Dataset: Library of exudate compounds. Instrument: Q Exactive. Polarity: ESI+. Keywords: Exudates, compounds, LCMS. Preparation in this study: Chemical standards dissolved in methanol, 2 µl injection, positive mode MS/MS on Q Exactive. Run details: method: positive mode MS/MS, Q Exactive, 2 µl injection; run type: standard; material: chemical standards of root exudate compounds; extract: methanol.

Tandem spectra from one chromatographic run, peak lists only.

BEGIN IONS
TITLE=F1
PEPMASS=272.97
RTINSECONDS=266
58.066 18
59.907 1
69.879 1
70.060 1
79.903 1
123.118 3
140.143 1
147.117 2
212.850 1
227.033 1
272.971 100
END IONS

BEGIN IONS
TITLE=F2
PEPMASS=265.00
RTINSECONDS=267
196.967 1
214.978 1
223.977 43
237.994 2
241.988 100
251.984 1
256.004 33
END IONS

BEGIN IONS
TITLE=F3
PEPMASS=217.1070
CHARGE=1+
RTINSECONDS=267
89.060 10
101.060 2
111.045 19
119.934 1
129.055 10
130.033 6
131.163 1
147.066 1
155.071 33
173.081 53
199.097 7
217.107 100
END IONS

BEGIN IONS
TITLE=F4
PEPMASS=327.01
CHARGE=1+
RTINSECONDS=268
98.985 100
116.996 1
174.993 57
175.996 1
251.001 23
327.008 3
END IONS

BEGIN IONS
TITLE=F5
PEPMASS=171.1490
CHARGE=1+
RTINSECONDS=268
55.055 1
72.045 21
83.086 5
89.072 47
90.075 1
101.061 2
109.102 1
111.045 1
125.097 1
135.081 1
171.150 100
END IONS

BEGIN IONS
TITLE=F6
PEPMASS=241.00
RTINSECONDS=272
57.071 4
65.029 3
65.062 4
88.987 4
89.060 8
105.034 5
145.834 6
195.123 10
209.060 16
213.993 100
214.978 5
223.978 49
232.004 60
END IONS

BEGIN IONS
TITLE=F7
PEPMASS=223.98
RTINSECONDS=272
60.036 4
67.094 5
71.927 7
72.916 5
86.106 5
149.024 100
150.027 9
163.074 7
177.055 45
178.058 7
END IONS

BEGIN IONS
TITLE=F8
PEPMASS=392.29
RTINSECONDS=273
57.071 10
71.087 23
72.090 2
113.133 3
141.114 4
142.118 4
149.024 100
150.027 17
167.034 28
168.038 4
279.160 4
280.161 2
END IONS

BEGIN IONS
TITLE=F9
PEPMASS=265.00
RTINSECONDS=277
196.967 1
214.978 1
223.977 43
237.994 2
241.988 100
256.004 32
END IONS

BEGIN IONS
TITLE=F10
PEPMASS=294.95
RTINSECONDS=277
59.050 3
88.076 2
149.023 2
157.050 12
179.144 3
184.019 16
192.046 2
203.091 4
240.083 10
241.990 3
250.989 16
269.034 4
271.999 2
277.217 14
294.952 100
END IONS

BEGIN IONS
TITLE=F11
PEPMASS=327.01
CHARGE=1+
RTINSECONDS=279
98.985 100
174.993 59
175.997 1
251.001 20
327.009 3
END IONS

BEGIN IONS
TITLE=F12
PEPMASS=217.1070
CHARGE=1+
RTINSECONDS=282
83.050 2
83.086 1
85.066 2
89.061 7
101.061 3
111.045 18
129.055 8
130.033 7
134.073 2
139.113 2
155.071 36
165.880 1
173.081 47
199.097 8
217.107 100
END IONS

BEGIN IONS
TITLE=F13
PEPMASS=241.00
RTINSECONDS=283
59.026 5
71.086 5
91.003 6
103.076 6
105.034 7
195.123 19
200.913 5
209.059 10
212.882 6
213.993 100
223.169 7
223.978 37
232.004 60
END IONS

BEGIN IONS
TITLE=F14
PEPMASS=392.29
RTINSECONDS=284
57.071 11
71.087 22
72.090 2
113.133 3
141.113 4
142.117 2
149.024 100
150.027 15
167.034 30
168.038 6
279.159 3
280.162 2
END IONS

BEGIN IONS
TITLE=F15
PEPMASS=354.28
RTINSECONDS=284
60.057 9
100.113 1
103.076 3
182.166 1
212.166 1
254.187 4
277.217 1
312.910 1
321.921 3
330.921 22
331.920 1
336.266 1
354.276 100
END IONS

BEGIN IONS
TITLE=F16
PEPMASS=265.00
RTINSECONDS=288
196.967 2
214.977 2
223.977 45
241.988 100
256.004 31
END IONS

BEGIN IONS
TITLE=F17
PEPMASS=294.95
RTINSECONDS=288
55.911 2
59.050 2
101.061 3
142.162 2
157.051 10
177.922 2
179.144 3
184.020 13
203.093 7
215.870 2
220.054 2
240.082 9
250.988 15
269.035 4
277.217 15
294.952 100
END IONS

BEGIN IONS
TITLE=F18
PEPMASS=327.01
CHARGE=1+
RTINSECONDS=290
98.985 100
116.996 3
174.993 52
251.001 20
327.008 4
END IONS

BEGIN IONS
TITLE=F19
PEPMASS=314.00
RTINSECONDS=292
91.055 100
92.059 11
149.024 59
150.028 8
205.087 5
272.940 2
272.970 56
273.973 1
END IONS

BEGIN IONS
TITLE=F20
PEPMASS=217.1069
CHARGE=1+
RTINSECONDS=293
79.881 1
80.069 1
89.061 4
101.060 4
101.955 2
111.045 18
112.076 2
129.055 9
130.032 6
147.066 2
155.071 31
173.082 43
174.085 2
199.097 4
212.171 2
217.107 100
END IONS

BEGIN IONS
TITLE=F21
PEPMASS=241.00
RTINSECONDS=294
103.077 6
142.959 6
195.123 10
209.060 21
213.993 100
223.978 53
232.004 66
END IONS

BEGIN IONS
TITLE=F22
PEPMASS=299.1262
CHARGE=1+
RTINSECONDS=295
52.075 1
57.071 3
89.060 2
130.939 41
133.086 2
153.013 10
165.948 2
187.002 100
243.065 16
283.175 6
288.301 2
END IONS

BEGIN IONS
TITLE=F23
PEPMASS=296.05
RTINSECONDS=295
59.050 6
88.077 10
98.885 4
101.061 6
121.009 5
142.837 5
184.020 100
215.211 5
219.058 5
240.083 58
247.302 6
250.989 58
269.036 44
277.218 20
279.234 5
END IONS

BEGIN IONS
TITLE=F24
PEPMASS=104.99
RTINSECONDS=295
58.066 100
60.082 8
62.930 9
64.928 7
END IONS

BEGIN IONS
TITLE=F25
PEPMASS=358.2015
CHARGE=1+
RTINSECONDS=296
91.055 1
135.081 5
149.024 1
161.097 13
162.099 1
173.097 2
191.107 100
192.111 6
248.046 1
330.921 6
358.202 46
END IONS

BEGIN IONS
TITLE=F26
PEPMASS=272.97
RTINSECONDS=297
58.066 19
110.016 1
110.898 1
123.117 5
140.143 2
140.887 1
193.791 1
203.032 3
212.890 2
255.159 2
272.971 100
END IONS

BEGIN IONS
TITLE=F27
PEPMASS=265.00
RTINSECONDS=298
196.966 1
223.978 41
237.993 2
241.988 100
256.004 34
END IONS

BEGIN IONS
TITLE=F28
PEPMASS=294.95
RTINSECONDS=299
59.014 2
59.050 3
61.051 2
71.087 2
157.050 12
179.144 4
180.877 2
184.021 16
203.092 5
240.083 8
250.989 10
269.037 9
277.217 14
294.953 100
END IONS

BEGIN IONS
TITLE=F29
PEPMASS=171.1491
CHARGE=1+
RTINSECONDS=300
55.055 1
69.071 1
72.045 19
73.049 1
83.087 6
89.072 45
90.075 1
101.061 1
109.102 1
126.092 1
153.092 1
154.087 1
171.150 100
END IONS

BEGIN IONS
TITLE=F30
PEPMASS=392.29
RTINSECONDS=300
57.071 11
71.087 23
72.090 2
113.133 3
141.114 2
142.118 2
149.024 100
150.027 17
167.035 30
168.038 5
279.160 4
END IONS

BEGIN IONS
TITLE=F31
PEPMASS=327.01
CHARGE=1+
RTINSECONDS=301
98.985 100
174.993 52
251.001 20
327.010 2
END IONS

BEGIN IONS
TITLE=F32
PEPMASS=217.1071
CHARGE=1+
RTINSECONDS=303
83.050 2
83.086 1
89.061 4
101.060 2
111.045 21
129.055 10
130.033 3
147.066 2
155.071 32
159.050 2
173.081 51
174.085 2
199.097 6
201.112 2
217.106 100
END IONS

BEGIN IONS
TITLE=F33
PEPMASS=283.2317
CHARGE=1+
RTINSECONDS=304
57.071 1
59.074 1
83.894 1
89.060 1
114.962 31
171.024 11
227.087 4
265.222 1
283.233 100
END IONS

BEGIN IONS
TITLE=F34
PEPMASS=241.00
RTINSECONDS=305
50.048 6
51.939 6
52.910 6
63.051 5
64.903 6
89.061 7
103.076 7
195.123 28
209.060 34
213.993 100
223.977 47
232.004 67
END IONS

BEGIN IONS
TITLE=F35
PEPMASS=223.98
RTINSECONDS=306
53.938 5
149.024 100
150.027 8
151.048 8
167.993 10
177.055 39
196.965 8
END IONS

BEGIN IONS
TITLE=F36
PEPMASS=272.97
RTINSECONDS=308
58.066 3
109.029 1
137.132 2
203.149 1
205.926 2
244.184 1
250.038 1
272.970 100
END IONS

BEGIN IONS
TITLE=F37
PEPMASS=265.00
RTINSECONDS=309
100.077 1
196.967 2
223.977 42
237.994 2
241.988 100
256.004 32
END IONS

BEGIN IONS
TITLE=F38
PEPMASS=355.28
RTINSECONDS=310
60.057 30
81.071 1
103.076 7
140.144 1
163.040 1
172.134 2
182.166 11
183.169 1
253.143 1
277.218 3
314.910 1
323.919 8
330.920 4
331.924 3
332.919 55
333.915 1
336.265 6
337.268 4
355.279 100
END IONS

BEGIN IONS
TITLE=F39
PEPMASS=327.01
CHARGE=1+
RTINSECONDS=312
98.985 100
174.993 55
251.001 24
327.008 4
END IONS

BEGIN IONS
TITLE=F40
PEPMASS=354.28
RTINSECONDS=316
60.057 11
67.055 1
81.071 1
103.076 2
140.144 1
172.134 1
182.166 5
214.155 1
254.187 1
277.217 1
312.911 1
321.920 3
330.921 22
331.920 1
336.265 3
354.276 100
END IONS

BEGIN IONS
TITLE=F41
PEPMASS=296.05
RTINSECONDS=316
59.050 10
63.948 4
88.077 16
101.061 5
104.054 5
184.020 100
240.082 60
241.988 7
250.989 72
263.725 5
269.036 50
277.217 10
END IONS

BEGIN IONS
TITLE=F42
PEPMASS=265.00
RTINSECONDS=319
100.077 2
196.966 1
214.978 1
223.978 46
237.993 1
241.988 100
256.004 34
END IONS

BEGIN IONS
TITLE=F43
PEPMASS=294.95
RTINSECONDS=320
55.949 1
71.082 1
81.071 2
88.077 2
89.937 1
101.061 1
102.064 2
124.836 1
142.967 2
149.023 2
157.050 9
184.020 11
203.092 3
206.069 1
240.083 7
241.988 2
247.874 2
250.989 14
269.036 6
277.217 12
294.953 100
END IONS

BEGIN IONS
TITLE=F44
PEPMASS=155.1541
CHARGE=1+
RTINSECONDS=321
56.051 1
58.003 1
58.066 3
59.007 1
59.074 1
70.959 1
73.032 1
73.077 21
81.071 1
83.087 1
85.065 1
85.077 2
86.097 1
95.061 67
96.064 2
109.102 2
126.103 1
131.962 1
132.959 2
149.973 5
150.970 2
155.155 100
END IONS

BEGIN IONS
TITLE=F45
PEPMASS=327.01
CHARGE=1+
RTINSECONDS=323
98.985 100
174.993 55
251.001 23
327.009 4
END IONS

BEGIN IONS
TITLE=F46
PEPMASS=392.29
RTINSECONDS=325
57.071 11
71.087 23
72.090 2
113.133 3
141.114 4
142.118 4
149.024 100
150.027 18
167.035 28
168.038 6
279.160 3
END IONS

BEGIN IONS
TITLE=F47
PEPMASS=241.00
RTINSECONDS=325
56.013 6
96.981 7
103.076 10
105.035 10
112.133 7
120.107 7
187.113 8
195.123 17
209.060 26
212.892 10
213.994 100
223.978 32
232.003 57
END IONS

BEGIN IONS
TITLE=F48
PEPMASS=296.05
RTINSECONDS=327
59.050 5
88.077 21
103.076 5
182.107 5
184.020 100
240.082 63
241.988 5
250.989 77
269.036 49
277.217 9
278.220 7
END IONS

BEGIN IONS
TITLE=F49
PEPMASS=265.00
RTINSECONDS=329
196.968 2
223.978 42
237.994 3
241.988 100
256.004 33
END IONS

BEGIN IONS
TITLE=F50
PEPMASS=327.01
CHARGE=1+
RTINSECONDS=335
59.050 1
98.985 100
116.996 1
139.117 1
174.993 58
251.001 22
327.008 1
END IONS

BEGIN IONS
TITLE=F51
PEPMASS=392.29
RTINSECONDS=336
57.071 10
71.087 23
72.090 2
113.133 3
141.114 2
142.118 3
149.024 100
150.027 15
167.035 28
168.038 6
279.160 4
END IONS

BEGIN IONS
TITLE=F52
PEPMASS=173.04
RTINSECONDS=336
57.071 2
72.045 3
87.026 2
89.072 3
111.044 2
114.112 2
130.040 3
148.096 2
173.043 100
END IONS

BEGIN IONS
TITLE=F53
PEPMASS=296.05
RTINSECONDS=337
74.930 3
84.108 4
87.045 5
88.077 16
115.886 4
184.020 100
212.876 4
240.083 55
241.988 4
250.989 63
254.248 4
269.035 36
277.217 4
284.121 4
END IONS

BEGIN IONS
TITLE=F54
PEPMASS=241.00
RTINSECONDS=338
96.026 9
105.034 10
171.114 12
195.124 17
213.993 100
223.978 39
232.004 63
END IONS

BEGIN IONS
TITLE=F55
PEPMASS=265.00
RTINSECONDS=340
100.077 1
196.967 2
223.978 43
237.994 1
241.988 100
256.004 32
END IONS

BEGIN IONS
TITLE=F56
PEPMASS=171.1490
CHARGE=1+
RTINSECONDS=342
55.055 1
72.045 21
74.001 1
83.086 6
89.072 47
90.076 1
101.060 1
107.086 1
109.102 1
111.056 1
114.093 1
124.036 1
125.108 1
126.092 1
142.087 2
153.092 1
154.087 1
171.150 100
END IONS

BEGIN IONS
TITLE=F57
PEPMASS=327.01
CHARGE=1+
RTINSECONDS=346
98.985 100
116.995 1
174.993 54
251.001 19
327.009 2
END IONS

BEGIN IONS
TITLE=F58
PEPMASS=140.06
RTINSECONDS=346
58.066 10
70.041 4
71.061 9
74.097 2
85.077 49
98.072 28
98.976 3
112.063 2
112.088 100
113.047 10
116.986 3
123.031 2
134.997 3
140.057 34
END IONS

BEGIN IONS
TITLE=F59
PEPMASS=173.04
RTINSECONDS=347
72.045 2
76.027 2
89.072 4
90.075 3
109.102 4
122.862 2
130.040 3
145.134 2
173.043 100
END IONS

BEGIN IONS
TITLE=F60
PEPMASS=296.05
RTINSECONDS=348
51.042 4
59.050 9
88.077 15
166.012 4
184.020 100
240.082 59
241.989 6
250.989 71
269.036 38
277.217 7
END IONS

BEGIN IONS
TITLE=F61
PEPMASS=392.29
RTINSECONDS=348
57.071 10
71.087 23
72.090 2
113.133 3
141.114 3
142.117 2
149.024 100
150.027 18
167.035 28
168.037 5
279.160 3
END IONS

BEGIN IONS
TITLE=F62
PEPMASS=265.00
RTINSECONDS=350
219.175 1
223.978 45
241.988 100
256.004 31
END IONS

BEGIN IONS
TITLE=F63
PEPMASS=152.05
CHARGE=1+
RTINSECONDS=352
58.066 11
59.050 1
59.074 17
89.061 5
95.050 1
111.068 3
127.981 1
129.933 1
152.048 100
END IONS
